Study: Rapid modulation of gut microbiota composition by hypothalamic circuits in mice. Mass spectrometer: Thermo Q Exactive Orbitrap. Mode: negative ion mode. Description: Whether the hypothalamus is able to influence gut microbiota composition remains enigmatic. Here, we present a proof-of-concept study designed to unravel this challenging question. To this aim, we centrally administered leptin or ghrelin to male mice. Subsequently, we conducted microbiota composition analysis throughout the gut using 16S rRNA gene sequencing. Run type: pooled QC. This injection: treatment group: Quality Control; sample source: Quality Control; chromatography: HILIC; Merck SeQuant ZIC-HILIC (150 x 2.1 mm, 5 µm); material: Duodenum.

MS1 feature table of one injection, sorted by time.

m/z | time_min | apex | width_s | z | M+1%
690.3182 | 7.82 | 2.4e5 | 16 | - | -
178.0337 | 7.82 | 2.3e5 | 13 | - | -
113.0258 | 7.82 | 2.0e5 | 56 | - | -
336.9290 | 7.82 | 1.6e5 | 16 | - | -
467.2982 | 7.82 | 1.6e5 | 23 | - | -
321.0463 | 7.82 | 1.5e5 | 16 | - | -
192.0676 | 7.82 | 8.0e4 | 52 | - | -
112.9903 | 7.82 | 7.9e4 | 32 | - | -
256.9489 | 7.82 | 7.8e4 | 16 | - | -
94.0121 | 7.82 | 7.4e4 | 52 | - | -
139.0050 | 7.82 | 6.1e4 | 39 | - | -
279.0355 | 7.82 | 5.2e4 | 23 | - | -
423.2749 | 7.82 | 4.9e4 | 62 | - | -
311.0618 | 7.82 | 4.8e4 | 16 | - | -
266.0878 | 7.88 | 8.0e5 | 19 | - | -
571.2890 | 7.88 | 7.0e5 | 20 | - | -
204.1247 | 7.88 | 4.4e5 | 13 | - | -
227.1407 | 7.88 | 2.5e5 | 13 | - | -
93.0101 | 7.88 | 8.8e4 | 59 | - | -
71.0139 | 7.93 | 5.4e5 | 16 | - | -
283.0781 | 7.93 | 3.6e5 | 13 | - | -
245.9843 | 7.93 | 3.0e5 | 16 | - | -
140.9873 | 7.93 | 2.9e5 | 20 | - | -
207.0516 | 7.93 | 2.5e5 | 49 | - | -
399.2616 | 7.93 | 2.4e5 | 19 | - | -
273.0201 | 7.93 | 1.4e5 | 42 | - | -
92.9755 | 7.93 | 7.0e4 | 69 | - | -
269.0881 | 7.93 | 6.3e4 | 26 | - | -
165.0316 | 7.93 | 5.3e4 | 62 | - | -
96.9610 | 7.93 | 5.3e4 | 59 | - | -
160.0417 | 7.93 | 5.1e4 | 33 | - | -
129.0319 | 7.93 | 5.0e4 | 62 | - | -
194.0830 | 7.93 | 5.0e4 | 59 | - | -
122.0260 | 7.93 | 5.0e4 | 75 | - | -
136.0358 | 7.93 | 4.3e4 | 46 | - | -
190.9293 | 7.98 | 3.4e5 | 20 | - | -
90.9815 | 7.98 | 3.0e5 | 62 | - | -
256.0594 | 7.98 | 2.6e5 | 19 | - | -
326.2088 | 7.98 | 1.4e5 | 16 | - | -
146.9399 | 7.98 | 1.2e5 | 26 | - | -
